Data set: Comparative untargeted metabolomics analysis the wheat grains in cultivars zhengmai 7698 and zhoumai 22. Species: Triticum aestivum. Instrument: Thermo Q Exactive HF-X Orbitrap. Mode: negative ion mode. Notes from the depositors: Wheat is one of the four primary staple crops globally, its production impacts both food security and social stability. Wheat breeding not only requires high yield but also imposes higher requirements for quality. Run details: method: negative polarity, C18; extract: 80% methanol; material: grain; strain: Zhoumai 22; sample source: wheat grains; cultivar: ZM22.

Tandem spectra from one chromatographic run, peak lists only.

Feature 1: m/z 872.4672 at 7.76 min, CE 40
big peaks (>50%): 300.9962. mid-size peaks (15-50%): 112.9855 317.3693 388.4213.

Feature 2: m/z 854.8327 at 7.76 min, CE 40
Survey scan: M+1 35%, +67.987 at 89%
big peaks (>50%): 301.0040. mid-size peaks (15-50%): 300.9623 496.0398 582.2038 710.3739.

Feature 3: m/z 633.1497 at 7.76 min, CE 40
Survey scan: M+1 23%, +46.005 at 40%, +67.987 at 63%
big peaks (>50%): 300.9820. mid-size peaks (15-50%): 80.9378 101.9730 112.9853 151.8600.

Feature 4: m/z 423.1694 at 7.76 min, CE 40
big peaks (>50%): 377.1650. mid-size peaks (15-50%): 301.0057 423.1682. small peaks (<15%): 61.0622 80.1002 218.9839 273.8675 293.2141 300.9629 342.9847 347.1611 349.1723 362.9900 382.9987 402.9930.

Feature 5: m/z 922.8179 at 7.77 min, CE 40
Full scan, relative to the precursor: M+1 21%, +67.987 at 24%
big peaks (>50%): 300.9986. mid-size peaks (15-50%): 83.9490 123.1611 300.9404 301.0735 582.2806 694.6549.

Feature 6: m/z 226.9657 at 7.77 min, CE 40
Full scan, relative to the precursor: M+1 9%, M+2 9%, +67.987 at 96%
big peaks (>50%): 130.9826 158.9777. mid-size peaks (15-50%): 114.9878. small peaks (<15%): 70.9983 86.9933 92.9952 102.9877 128.9966 138.8748 140.9957 142.9929 156.1279 159.0096 162.9996 178.9926 181.0727 187.0013 206.9893 207.0082 210.9759.

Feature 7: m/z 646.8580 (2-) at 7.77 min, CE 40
big peaks (>50%): 214.8893 214.9158. mid-size peaks (15-50%): 300.9824. small peaks (<15%): 92.4329 108.4773 110.9213 211.4125 319.5933 896.0089.

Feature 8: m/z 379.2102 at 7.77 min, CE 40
big peaks (>50%): 174.9554. mid-size peaks (15-50%): 146.9603 242.9435. small peaks (<15%): 118.9652 174.9305 215.9522.

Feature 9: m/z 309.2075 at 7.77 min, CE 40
big peaks (>50%): 96.9589 104.9526 309.2115. mid-size peaks (15-50%): 110.9757 204.9911 240.9924 288.9952 291.2002. small peaks (<15%): 112.9853 141.8279 172.9424 174.9568 178.9498 224.9970 240.9356 241.1833 242.9869 265.2207 268.9860 300.9986.

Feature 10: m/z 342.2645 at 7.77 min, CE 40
big peaks (>50%): 300.9713 301.0150. mid-size peaks (15-50%): 278.8648 328.2398.

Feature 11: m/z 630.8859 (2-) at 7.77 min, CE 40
big peaks (>50%): 300.9966. mid-size peaks (15-50%): 89.0176 252.6846 711.5242 895.5534. small peaks (<15%): 105.1417.

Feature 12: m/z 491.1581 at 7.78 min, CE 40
big peaks (>50%): 174.9549 300.9770 377.1660. mid-size peaks (15-50%): 141.9635 146.9619 218.9849 301.0179 423.1724. small peaks (<15%): 198.8130.

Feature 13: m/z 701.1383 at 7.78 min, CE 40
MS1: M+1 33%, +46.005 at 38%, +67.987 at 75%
big peaks (>50%): 300.9684 301.0101. mid-size peaks (15-50%): 52.9891 59.0521 146.0748 230.1066 363.3644 396.7761 545.3735 670.5134.

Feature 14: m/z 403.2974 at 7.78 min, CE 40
big peaks (>50%): 300.9821 403.3005. mid-size peaks (15-50%): 221.1184 247.2094. small peaks (<15%): 130.9441 150.1585 181.1248 213.1406 218.8434 263.1680 290.2148 301.0238 314.9884 382.9937.

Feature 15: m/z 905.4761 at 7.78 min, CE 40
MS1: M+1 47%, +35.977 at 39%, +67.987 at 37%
big peaks (>50%): 214.7697. mid-size peaks (15-50%): 300.9944. small peaks (<15%): 64.9600 159.0495 214.9097 773.0419 868.3866.

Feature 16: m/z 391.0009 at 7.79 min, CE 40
big peaks (>50%): 214.7608 391.0022. mid-size peaks (15-50%): 214.7955 214.9978 266.9877 301.0076 350.9966 370.9903.

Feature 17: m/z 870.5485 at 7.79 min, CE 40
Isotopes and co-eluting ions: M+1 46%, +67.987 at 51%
big peaks (>50%): 301.0077. mid-size peaks (15-50%): 112.9854 123.8362 235.8006 262.8130 300.9659 709.7693. small peaks (<15%): 101.0889 112.9060.

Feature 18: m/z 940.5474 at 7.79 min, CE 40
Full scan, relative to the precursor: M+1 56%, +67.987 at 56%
big peaks (>50%): 300.9773. mid-size peaks (15-50%): 95.0873 112.9856 121.0175 387.1789 545.9546.

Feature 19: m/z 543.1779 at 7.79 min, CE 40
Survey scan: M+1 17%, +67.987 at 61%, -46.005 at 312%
big peaks (>50%): 112.9845 216.2199. mid-size peaks (15-50%): 216.1932 271.2321 300.9889 339.2202 475.3492. small peaks (<15%): 53.0651 82.0079 109.9070 128.0067 180.9741 221.1208.

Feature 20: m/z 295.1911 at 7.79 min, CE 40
big peaks (>50%): 183.1383 277.2213. mid-size peaks (15-50%): 158.9776 195.1382 209.1541 277.1844 295.1930. small peaks (<15%): 59.0131 111.0817 113.0973 114.9887 130.9825 157.0879 171.1019 183.1124 216.2166 226.9690 251.2016.

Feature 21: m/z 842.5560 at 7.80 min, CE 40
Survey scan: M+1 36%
big peaks (>50%): 300.9947. mid-size peaks (15-50%): 710.4005. small peaks (<15%): 60.9320 91.0275 108.9447 425.8314.

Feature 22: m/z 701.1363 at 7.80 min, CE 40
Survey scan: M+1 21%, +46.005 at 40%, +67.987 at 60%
big peaks (>50%): 300.9707 301.0140. mid-size peaks (15-50%): 71.8862 79.0613 89.0608 90.9210 573.9968 696.6391.

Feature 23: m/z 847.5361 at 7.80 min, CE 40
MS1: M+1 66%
big peaks (>50%): 214.2701. mid-size peaks (15-50%): 300.9829. small peaks (<15%): 94.9494 95.9092 214.2484 373.2475.

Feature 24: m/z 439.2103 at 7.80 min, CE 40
big peaks (>50%): 215.9371 439.2109. mid-size peaks (15-50%): 115.0028 300.9953. small peaks (<15%): 56.0373 71.0127 119.9931 166.9251 174.9559 215.9626 320.8534 338.9919 352.0594 375.1669 399.0027 405.7473 421.2064 430.7690.

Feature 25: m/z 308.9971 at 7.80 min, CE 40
big peaks (>50%): 104.9527. mid-size peaks (15-50%): 96.9589 110.9756 112.9854 240.9347 241.1808 291.2002 301.0078 308.9952. small peaks (<15%): 101.8648 146.9602 172.9417 174.9563 197.1926 204.9919 227.8327 240.9895 268.9869 288.9934 300.9662.

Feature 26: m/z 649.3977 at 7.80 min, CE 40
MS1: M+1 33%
big peaks (>50%): 300.9899. mid-size peaks (15-50%): 62.5217. small peaks (<15%): 50.0204 52.8484 90.6542 130.3397 146.0746.

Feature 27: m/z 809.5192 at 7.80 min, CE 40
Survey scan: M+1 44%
big peaks (>50%): 300.9842. mid-size peaks (15-50%): 84.0841 84.8955 133.9410 173.1016 240.8719 255.2351 425.2859 548.4024 647.7562 680.4462 726.3534.

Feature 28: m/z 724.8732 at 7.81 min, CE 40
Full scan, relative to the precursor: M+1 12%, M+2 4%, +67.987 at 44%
big peaks (>50%): 216.7698. mid-size peaks (15-50%): 90.9243 112.9858 140.1569 216.7491 216.7919 300.9766 301.0141 301.0357 453.1865.

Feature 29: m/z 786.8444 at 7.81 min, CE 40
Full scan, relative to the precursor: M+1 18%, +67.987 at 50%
big peaks (>50%): 215.7859 215.8124. mid-size peaks (15-50%): 116.1324 300.9783 313.3149 387.7178.

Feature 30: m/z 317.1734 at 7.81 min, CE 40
big peaks (>50%): 112.9845. small peaks (<15%): 180.9724 231.1752 248.9604 299.1627 300.9876 317.1767.

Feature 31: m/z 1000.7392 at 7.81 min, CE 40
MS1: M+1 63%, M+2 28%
big peaks (>50%): 279.2333 300.9929 1000.7402. mid-size peaks (15-50%): 710.1015 710.2286. small peaks (<15%): 159.1453 370.7458 450.9132 931.0115.

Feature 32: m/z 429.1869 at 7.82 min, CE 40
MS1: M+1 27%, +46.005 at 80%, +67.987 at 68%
big peaks (>50%): 112.9845. mid-size peaks (15-50%): 89.0231 110.9747 157.0110 293.2126 300.9784 315.1940 361.2060. small peaks (<15%): 106.0598 225.0003 348.9983 388.9945 409.0049.

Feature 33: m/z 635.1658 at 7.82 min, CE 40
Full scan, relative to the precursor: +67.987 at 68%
big peaks (>50%): 216.7988 216.8253 301.0008. mid-size peaks (15-50%): 112.9848 136.0245 300.9669 367.1389.

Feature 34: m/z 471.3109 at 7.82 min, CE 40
big peaks (>50%): 213.9966 471.3120. mid-size peaks (15-50%): 109.0656 112.9851 213.9257 213.9531 214.0340 301.0004 317.1778 411.2932 427.3302 463.4488. small peaks (<15%): 50.0158 78.0948 221.2221 259.1368 305.0454.

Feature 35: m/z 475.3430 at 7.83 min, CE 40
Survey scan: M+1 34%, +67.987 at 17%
big peaks (>50%): 475.3450. mid-size peaks (15-50%): 112.9845 215.0951 215.1217 271.2290 339.2157 357.3207. small peaks (<15%): 81.9262 89.0247 180.9747 300.9732 301.0061 359.3372 413.3473 455.0011.

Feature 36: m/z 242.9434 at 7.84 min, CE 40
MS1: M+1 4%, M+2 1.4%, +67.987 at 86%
big peaks (>50%): 146.9602 174.9554. small peaks (<15%): 118.9652 160.9765.

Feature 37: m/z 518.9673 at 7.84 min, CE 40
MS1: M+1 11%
big peaks (>50%): 214.1953 268.9828. mid-size peaks (15-50%): 110.9758 118.9924 168.9887 218.9859 300.9950 318.9839 518.9636. small peaks (<15%): 59.9284 178.9489 178.9649 277.0079 354.3653.

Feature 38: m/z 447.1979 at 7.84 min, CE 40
big peaks (>50%): 174.9554. mid-size peaks (15-50%): 146.9602 242.9434. small peaks (<15%): 112.9846 118.9650 160.9780 215.0863 215.1123 225.0085 293.2166 310.9304 315.1940 333.2100 340.0894 379.1874.

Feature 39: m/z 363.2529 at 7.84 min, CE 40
big peaks (>50%): 295.2276. mid-size peaks (15-50%): 195.1384 277.2172 317.2094. small peaks (<15%): 158.9775 171.1017 183.1023 278.1122 279.1961 361.2000 363.2519.

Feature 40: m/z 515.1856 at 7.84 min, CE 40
big peaks (>50%): 174.9553. mid-size peaks (15-50%): 146.9603 242.9434 310.9310. small peaks (<15%): 112.9847 301.0033 315.1970 379.1863 447.1786.

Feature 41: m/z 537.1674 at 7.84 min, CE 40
big peaks (>50%): 112.9845 265.1482 333.1357. mid-size peaks (15-50%): 96.9589 300.9955 401.1909 469.1855. small peaks (<15%): 86.0696 180.9740 188.1227 207.1017 233.1202 248.9633 315.1962 331.1967 333.2079 345.2108 355.1841 449.7785.

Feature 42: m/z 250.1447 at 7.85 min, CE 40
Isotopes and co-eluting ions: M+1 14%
big peaks (>50%): 250.1448. small peaks (<15%): 112.9846 113.9879 234.1130.

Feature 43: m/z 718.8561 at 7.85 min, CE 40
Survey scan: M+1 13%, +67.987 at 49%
big peaks (>50%): 213.8707 213.8971. mid-size peaks (15-50%): 300.9814. small peaks (<15%): 96.1039.

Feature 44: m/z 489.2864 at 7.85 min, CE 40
big peaks (>50%): 148.9557 175.0392 300.9939. mid-size peaks (15-50%): 102.9557 120.9613 133.0291 134.0379 160.0154 216.9438 284.9355 353.1902. small peaks (<15%): 62.0517 77.0115 297.7960 305.8606 481.3269.

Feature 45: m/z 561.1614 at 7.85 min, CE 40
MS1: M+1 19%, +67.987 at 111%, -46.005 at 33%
big peaks (>50%): 174.9551 214.0274 379.1808. mid-size peaks (15-50%): 146.9604 301.0052 447.1761. small peaks (<15%): 61.8866 198.8921 206.8841 340.0889 489.4164 522.4836.

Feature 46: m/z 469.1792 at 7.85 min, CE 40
big peaks (>50%): 265.1478. mid-size peaks (15-50%): 96.9588 112.9843 333.1355. small peaks (<15%): 140.1505 207.1011 233.1182 248.9620 253.8123 277.2189 299.2014 300.9847 315.1981 333.2078 355.1844 401.1942 429.0040.

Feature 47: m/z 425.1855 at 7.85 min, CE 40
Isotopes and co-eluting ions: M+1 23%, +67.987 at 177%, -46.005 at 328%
big peaks (>50%): 379.1806. mid-size peaks (15-50%): 300.9763. small peaks (<15%): 112.9854 113.9647 160.9774 174.9572 276.9895 285.3166 288.9399 301.0182 340.0883 384.9927 405.0009 415.0741.

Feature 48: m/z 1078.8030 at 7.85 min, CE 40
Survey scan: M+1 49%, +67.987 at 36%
big peaks (>50%): 295.2276 300.9951. mid-size peaks (15-50%): 121.9843 158.9240 281.2510 300.9408 301.0543 318.8892 405.9229 407.2598 527.5424 768.5674 936.1394.

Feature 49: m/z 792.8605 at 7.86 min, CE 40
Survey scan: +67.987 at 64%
big peaks (>50%): 214.3436. mid-size peaks (15-50%): 300.9840. small peaks (<15%): 56.6161 60.3520 61.8923 62.4209 151.5908 171.6142 249.6095.

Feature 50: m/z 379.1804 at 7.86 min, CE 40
big peaks (>50%): 174.9554 379.1790. mid-size peaks (15-50%): 146.9602 242.9433 315.1944. small peaks (<15%): 95.0489 96.9590 118.9650 160.9757 207.0995 215.2276 215.2544 223.1329 233.1151 251.0243 265.1487 293.2124 299.1969 311.2222 331.1891 333.2050 340.0837 349.1687.

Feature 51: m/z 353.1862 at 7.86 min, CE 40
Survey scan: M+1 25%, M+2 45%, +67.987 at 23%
big peaks (>50%): 353.1873. mid-size peaks (15-50%): 295.2280. small peaks (<15%): 87.0618 96.9597 98.0901 120.9617 148.9566 171.1037 195.1409 216.9468 216.9912 264.9910 266.9880 277.2204 284.9340 285.2094 300.9673 301.0097 312.9939 332.9917 335.2639.
